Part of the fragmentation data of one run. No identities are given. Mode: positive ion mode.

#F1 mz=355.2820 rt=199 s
355.2808 100
353.3517 25
339.2656 10
312.3279 8
295.2799 8
262.1522 9
234.2273 7
223.0954 8
221.0037 10
209.1522 7
206.9756 8
157.1400 13
123.0794 8
97.1009 9

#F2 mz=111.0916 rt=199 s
111.0921 100
104.1054 4

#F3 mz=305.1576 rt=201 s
305.1581 100
302.9200 10
300.7508 11
282.0394 11
264.1389 10
258.1150 10
238.0739 9
234.2151 11
220.0677 10
201.1534 9
188.9157 10
172.1051 10
163.0464 10
145.1195 9

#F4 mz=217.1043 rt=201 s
217.1049 100
202.1180 16
201.0858 17
200.0918 17
190.0844 27
175.0703 17
172.0946 16
162.1185 22
159.0800 18
152.1581 21
144.1034 17
101.0627 22
90.9763 19
80.9471 21

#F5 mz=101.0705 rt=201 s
101.0719 100
85.0568 32

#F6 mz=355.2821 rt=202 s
355.2820 100
353.3537 33
353.2605 12
339.3458 13
339.2472 11
321.3271 17
283.2561 11
269.8663 15
264.1550 12
217.0872 11
196.0291 11
172.0998 13
169.0643 11
90.9763 18

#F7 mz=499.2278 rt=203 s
496.3254 9
457.4126 8
299.1221 9
291.1130 9
268.1135 12
267.1602 31
265.1370 15
262.1117 18
261.1094 100
226.9493 8
184.8898 10
181.0473 8
172.1004 15
137.0090 8

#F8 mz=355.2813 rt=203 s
355.2820 100
353.3531 28
353.2845 11
353.1446 11
311.3553 11
302.2493 11
281.2786 10
218.9337 11
217.1194 10
200.0664 11
169.1393 12
164.0787 9
153.0767 9
133.0859 9

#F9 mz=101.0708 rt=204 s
101.0710 100
100.9987 11
100.0837 26

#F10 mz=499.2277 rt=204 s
365.1331 9
332.1257 8
311.1904 9
298.8642 9
288.9966 9
267.1572 37
263.1148 15
262.1136 21
261.1112 100
254.0975 8
228.9627 8
212.0894 8
172.0945 9
87.0467 10

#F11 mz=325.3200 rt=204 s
325.3232 100
323.3044 24
286.1073 28
268.1151 26
224.0733 32
221.1189 26
207.2129 26
171.1361 24
167.0487 24
159.1200 28
158.9653 48
151.1444 28
115.0939 32
90.9757 70

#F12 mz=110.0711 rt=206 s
110.0723 100
97.0069 17
94.0725 27

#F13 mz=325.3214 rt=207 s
325.3228 100
323.1832 49
282.3235 49
267.1559 72
265.1352 47
249.1265 47
225.1134 46
186.0872 60
180.0323 74
175.0336 57
158.9672 47
98.9256 50
90.9753 49
77.9874 54

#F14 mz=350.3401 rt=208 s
350.3399 100
332.1731 11
323.1295 11
321.3159 16
291.1504 12
225.2058 15
224.1955 12
224.0764 14
209.1954 16
151.0963 14
119.0847 11
111.1148 22
109.1016 23
109.0829 11

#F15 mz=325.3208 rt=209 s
325.3212 100
323.1704 42
311.0293 42
279.1886 50
279.1653 42
267.1591 60
266.1007 45
259.0943 64
225.1044 44
158.9620 49
150.0978 62
125.0592 56
90.9915 75
90.9765 42

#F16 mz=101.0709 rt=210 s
101.3287 12
101.0706 100
100.9428 22
100.5118 22

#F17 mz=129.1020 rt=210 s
129.1037 100
111.0539 20

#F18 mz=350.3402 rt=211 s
350.3424 100
334.1287 10
321.3117 17
308.3280 10
303.3179 10
285.2067 11
265.0021 10
223.1338 18
184.2203 12
161.2109 12
148.9768 11
127.0861 10
113.1336 16
93.0685 11

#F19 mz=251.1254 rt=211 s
251.1243 100
248.7466 29
238.7460 3
234.1237 24
230.0258 35
217.0812 18
213.0460 22
205.0350 29
193.0811 45
184.8890 38
157.0053 21
117.0969 40
81.0777 21

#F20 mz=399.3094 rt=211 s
399.3069 100
397.3183 9
397.2195 9
397.1838 9
345.0354 11
337.1006 9
329.2441 11
261.1126 26
225.1728 12
190.1117 9
177.1625 10
163.0793 8
133.0881 8
87.0430 9

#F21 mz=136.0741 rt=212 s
136.0767 100
119.0698 89
110.0340 38

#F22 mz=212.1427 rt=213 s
212.1433 100
199.0163 17
195.1173 19
170.1009 17
155.0957 16
151.0616 10
149.0548 21
140.0865 14
139.0319 12
130.0848 14
126.1043 12
105.0367 16

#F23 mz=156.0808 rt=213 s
156.0811 100
139.1116 16
138.0934 25
115.1219 19
97.0716 16
96.0927 17
80.0642 5

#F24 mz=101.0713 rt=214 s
101.0704 100
98.0063 22
93.0572 13
91.0125 14
85.0276 11

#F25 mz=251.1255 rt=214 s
251.1270 100
223.2591 15
206.1330 15
193.1423 25
193.1087 16
172.0976 19
167.9600 15
136.0753 18
135.1168 24
125.0928 22
100.0760 18
86.0629 21
82.9432 17
80.9616 17

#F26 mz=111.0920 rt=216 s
111.0911 100
111.0639 46
110.0848 20
110.0706 23

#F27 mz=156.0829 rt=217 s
156.0818 100
111.0920 14
96.0578 13

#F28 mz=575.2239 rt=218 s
573.4058 19
527.3752 7
413.3784 8
376.6899 8
365.1396 21
339.1078 10
338.1430 9
338.1068 19
337.1062 100
268.0605 7
267.1542 13
261.1096 66
172.0950 7
111.9465 7

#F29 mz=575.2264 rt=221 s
575.2178 10
367.1369 11
366.1364 13
365.1334 28
338.1133 20
337.1053 100
314.0071 14
268.1584 10
261.1101 47
237.1888 11
184.8908 11
155.0885 14
149.0623 10
124.0831 11

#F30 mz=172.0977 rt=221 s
172.0995 100
150.0689 25
148.9749 30
129.1004 23
88.0479 22
87.0433 25
85.0277 38

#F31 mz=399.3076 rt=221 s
399.3089 100
397.2259 14
397.1852 13
359.1414 10
352.7983 10
352.0891 10
283.0461 12
266.1014 10
262.1139 11
261.1051 13
258.9949 11
246.0831 11
243.1322 11
214.8993 10

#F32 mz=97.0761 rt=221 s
97.0762 100
89.1896 48
78.2459 41

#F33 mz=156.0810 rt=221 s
156.0816 100
129.0665 36
113.1129 8
113.0981 32
94.9076 17
83.0646 36

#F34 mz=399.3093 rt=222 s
399.3087 100
397.2990 12
397.1418 13
325.2245 12
265.1386 14
261.1134 18
239.1588 13
232.0302 12
186.8832 14
186.1311 16
162.9098 13
162.0128 12
107.9730 22
86.0999 15

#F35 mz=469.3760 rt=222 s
469.3752 100
467.3654 32
444.2771 23
408.0682 19
373.2177 19
362.3664 22
337.1089 19
287.1745 23
261.1084 85
206.1304 21
184.8898 21
148.9822 18
147.1243 23
129.0995 19

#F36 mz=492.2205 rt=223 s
487.8957 8
365.1389 9
355.0010 8
262.1123 24
261.1107 100
255.0900 8
254.0981 29
228.9603 11
200.9763 8
186.1174 11
173.0980 9
172.0993 19
165.1045 9
89.0562 8

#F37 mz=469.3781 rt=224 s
469.3811 100
467.1771 26
365.1189 21
354.2560 21
351.1866 22
334.6750 20
325.1955 19
310.1784 20
272.1514 18
261.1116 53
243.9697 26
240.1219 19
172.9228 21
162.9757 19

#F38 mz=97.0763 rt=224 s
97.0757 100
97.0521 40

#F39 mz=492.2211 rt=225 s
490.4742 13
490.3036 10
448.4137 11
439.0868 13
271.1060 13
267.1606 11
262.1089 18
261.1097 100
254.1024 43
199.0001 12
194.0829 11
184.8960 12
172.0975 15
132.9852 11

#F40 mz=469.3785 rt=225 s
469.3769 100
467.2670 22
466.5471 29
387.3367 21
337.0961 21
301.0658 22
287.1715 42
270.1183 23
262.1153 39
261.1066 72
251.1202 21
240.0601 30
130.0939 19
90.9746 22

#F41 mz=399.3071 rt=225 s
399.3062 100
397.3262 18
359.2803 16
353.2647 15
337.0943 16
330.2558 23
297.2309 15
281.0923 21
189.0472 16
188.9078 15
174.1563 17
172.1001 16
162.9949 20
92.9786 17

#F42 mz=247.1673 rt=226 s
189.1429 36
188.1216 32
187.1194 26
176.0901 26
174.1038 36
172.0946 35
165.1018 27
149.1252 27
148.0830 49
125.0883 39
124.0863 100
107.9645 26
87.0432 36
80.9508 42

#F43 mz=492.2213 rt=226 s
337.1014 10
262.1429 11
262.1129 30
261.1114 100
256.1070 13
254.9025 10
254.0997 30
206.1472 10
201.0917 10
173.1057 9
172.0990 19
158.9730 11
134.1410 12
90.9916 11

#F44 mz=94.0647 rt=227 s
94.1150 4
94.0657 100
94.0302 34

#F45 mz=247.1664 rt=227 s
247.1656 42
229.1587 22
206.1101 26
205.1294 28
190.1450 38
172.1039 34
164.9052 23
130.1120 38
130.0848 24
129.0551 29
126.0909 26
125.0905 44
124.0876 100
80.9510 31

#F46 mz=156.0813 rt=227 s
156.0821 100
146.1298 10
129.0664 12
114.0981 11
114.0832 10
112.0726 21
97.0755 6
85.9614 2

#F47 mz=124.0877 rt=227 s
124.0874 100
119.1325 1
110.0820 1
109.8985 1
109.8547 1
107.0570 2
105.9489 1
93.9588 1
93.9164 1
83.0591 1
78.0858 1

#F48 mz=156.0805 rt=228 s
156.0798 100
142.0796 9
139.0601 15

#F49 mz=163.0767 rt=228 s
163.0736 100
155.8841 7
147.0903 20
146.0697 12
117.9597 20
107.0657 18
106.0703 19
105.0376 53

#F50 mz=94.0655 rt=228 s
94.0667 100
93.0591 28

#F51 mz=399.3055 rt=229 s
399.3075 100
383.2389 16
366.3695 21
355.3154 15
352.8088 14
329.2448 15
285.1165 17
261.1128 33
255.1024 16
254.1095 14
150.1028 17
136.8695 17
124.1184 17
90.9745 17

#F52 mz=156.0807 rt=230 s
156.0811 100
139.0905 20
139.0319 31
119.0870 27
113.0725 28
111.0918 32
97.1010 28
95.0799 26

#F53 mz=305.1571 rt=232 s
305.1573 100
303.1413 15
300.9133 9
239.0692 13
217.8821 12
191.1112 9
173.0953 10
162.1011 8
148.9383 9
148.1798 10
146.1274 9
118.9764 11
113.0620 11
82.9884 8

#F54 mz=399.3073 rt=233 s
399.3088 100
397.2978 13
351.1752 18
350.2146 15
343.1331 19
268.1091 18
260.9757 15
260.9211 14
254.1139 13
242.8591 14
163.0011 14
149.0548 18
143.1148 17
124.0874 14

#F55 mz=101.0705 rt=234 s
101.0716 100
94.3793 12

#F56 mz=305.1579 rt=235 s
305.1570 100
303.1536 10
303.1210 9
271.1484 8
266.1658 9
237.1118 7
234.1576 8
228.9750 5
223.9189 9
207.1217 8
183.1078 8
149.1300 12
137.1302 11
113.0661 5

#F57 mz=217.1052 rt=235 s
217.1068 100
215.0242 21
200.0751 17
188.1161 15
183.0998 16
176.0900 14
172.0974 24
163.0948 15
159.0901 16
147.0951 13
144.1035 22
119.0848 18
101.0548 18
80.9461 21

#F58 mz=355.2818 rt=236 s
355.2826 100
353.4178 11
353.3541 35
353.3206 14
353.2758 11
353.2011 10
315.1773 9
232.0509 10
218.9222 11
210.9534 10
190.9023 9
190.1010 12
154.0575 9
143.1052 9

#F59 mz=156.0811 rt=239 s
156.0811 100
138.0235 14
128.0183 26
114.0642 18
113.0705 7
74.9193 20

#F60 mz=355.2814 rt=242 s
355.2803 100
353.3506 30
353.2612 8
353.1712 10
353.1002 11
352.3161 12
298.1673 10
295.1299 11
254.1602 10
217.0724 10
177.0543 10
158.9623 11
153.1606 9
80.9597 10

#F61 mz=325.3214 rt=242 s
325.3204 100
323.3120 33
284.2980 38
242.1438 34
229.0954 34
227.2514 40
221.2286 36
186.2203 31
162.9120 43
158.9609 38
146.9191 40
125.1340 42
100.9469 33
90.9775 69

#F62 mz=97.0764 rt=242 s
97.0767 100
78.0120 66

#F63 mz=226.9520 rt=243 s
226.9520 29
213.1187 17
209.1709 23
209.1530 45
183.1238 19
179.9735 16
158.9891 32
158.9624 50
158.0860 22
139.1302 19
127.1124 52
114.0894 19
109.1015 21
90.9770 100

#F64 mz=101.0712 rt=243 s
101.1327 4
101.1157 14
101.0714 100
101.0527 27
100.0877 14

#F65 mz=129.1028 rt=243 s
129.1031 100
124.9280 6
87.0524 12

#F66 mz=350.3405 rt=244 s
350.3433 100
291.1979 15
285.0995 15
281.6890 15
281.1624 14
226.9516 16
221.1870 18
165.1655 18
141.0505 15
133.0813 21
125.1326 14
114.0916 16
109.0974 18
100.9149 14

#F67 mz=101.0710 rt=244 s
101.0715 100
85.0312 18

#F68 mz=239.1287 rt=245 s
198.1002 7
195.0728 25
173.0963 25
172.0945 100
165.0634 8
164.0896 34
164.0824 27
163.0746 59
158.0787 17
150.0979 19
124.0475 29
105.0384 28
95.0237 36

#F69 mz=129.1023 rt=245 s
129.1015 100
115.9467 1
88.0589 11

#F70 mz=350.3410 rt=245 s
350.3428 100
333.2947 21
321.3203 42
293.0944 20
266.1950 22
217.0845 28
216.9224 18
213.2031 18
182.9223 19
165.1324 21
158.9648 19
154.1192 22
133.1021 18
95.0838 21

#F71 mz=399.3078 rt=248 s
399.3072 100
397.3327 32
384.3336 19
364.0368 21
333.0038 21
327.1990 20
272.2563 21
261.1069 24
239.2291 21
226.9909 26
203.0730 19
190.8997 19
166.9797 32
140.0795 18

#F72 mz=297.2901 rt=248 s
297.2918 100
258.2624 50
254.2840 44
240.0848 39
231.0588 39
213.9761 49
201.1115 47
166.0843 46
165.0686 38
158.9674 39
155.1032 37
125.1283 42
124.0874 52
80.9490 42

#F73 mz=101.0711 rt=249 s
101.0701 100
93.0552 15

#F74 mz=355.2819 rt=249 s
355.2819 100
353.3560 21
353.0836 14
292.2652 10
255.2517 10
217.0845 17
184.8905 13
172.0922 9
158.9648 19
157.0804 10
124.0896 10
120.9886 12
109.0394 11
82.9413 10

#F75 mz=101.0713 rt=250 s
101.1313 12
101.0719 100
100.0699 10

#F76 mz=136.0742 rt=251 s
136.0707 100
119.0588 37
110.0945 32
109.0767 44

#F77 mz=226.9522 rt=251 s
226.9518 19
212.0978 28
210.1516 24
209.1493 20
200.0725 25
184.0671 19
168.0683 20
158.9640 100
139.1165 28
134.0651 17
133.0816 17
105.0347 25
99.9825 21
90.9781 58

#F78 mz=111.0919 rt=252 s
111.0921 100
111.0687 12
111.0458 9
110.0727 45

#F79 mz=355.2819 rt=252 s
355.2816 100
353.3499 21
353.2058 11
350.6653 10
345.7126 8
296.2893 7
281.0692 8
231.1012 8
227.0749 9
217.0859 9
208.0500 7
190.1342 7
172.1002 8
110.0675 8

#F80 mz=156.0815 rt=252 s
156.0813 100
138.1076 14
133.9730 12

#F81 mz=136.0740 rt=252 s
136.0738 100
126.0821 54
110.0696 40
109.0727 43
95.0645 45
87.0043 48

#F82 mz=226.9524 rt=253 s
212.1163 17
209.1520 47
200.1318 23
197.0889 17
186.1013 23
184.9828 17
163.1028 21
158.9644 52
158.0840 17
127.1157 28
122.1002 18
114.0919 25
112.0897 18
90.9770 100

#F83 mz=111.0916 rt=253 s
111.0928 100
98.9614 4
89.8763 7

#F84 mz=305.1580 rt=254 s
305.1564 100
303.1467 22
303.1184 11
289.1026 8
269.2112 9
261.1208 8
253.8155 11
226.1444 11
223.1051 12
213.0904 9
205.0615 15
200.8638 10
200.1234 12
113.0580 8

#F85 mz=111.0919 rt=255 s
111.0922 100
109.0217 14
94.0632 9

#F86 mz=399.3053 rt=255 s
399.3093 100
359.2999 11
337.1717 11
333.1714 10
261.1115 11
255.1094 11
243.0766 11
233.0794 11
191.0649 13
187.0872 11
186.1095 12
161.0753 10
144.0800 11
107.9689 9

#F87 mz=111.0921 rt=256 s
111.0919 100
97.0110 7

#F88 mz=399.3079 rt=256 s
399.3104 100
397.2991 17
397.2405 36
335.2137 15
331.0731 15
329.2163 13
300.1312 14
264.9674 15
261.1143 15
203.0655 16
186.9075 19
170.0692 15
162.0701 16
158.9700 30

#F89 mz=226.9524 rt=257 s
209.1526 18
207.1335 16
189.0311 21
184.1104 21
158.9651 100
151.1117 20
151.0717 17
149.1376 20
149.0636 26
129.0575 21
127.1112 20
116.9769 16
114.0921 20
90.9770 94

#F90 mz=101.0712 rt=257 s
101.0717 100
100.8692 29

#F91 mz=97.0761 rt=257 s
97.2874 9
97.0748 100
96.0675 24

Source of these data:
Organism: Homo sapiens
MS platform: maXis (Bruker Daltonics maXis series)
Study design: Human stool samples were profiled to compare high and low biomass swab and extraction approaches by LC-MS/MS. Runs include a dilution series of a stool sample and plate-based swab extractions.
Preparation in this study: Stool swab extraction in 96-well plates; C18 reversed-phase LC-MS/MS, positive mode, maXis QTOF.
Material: human stool
Dataset: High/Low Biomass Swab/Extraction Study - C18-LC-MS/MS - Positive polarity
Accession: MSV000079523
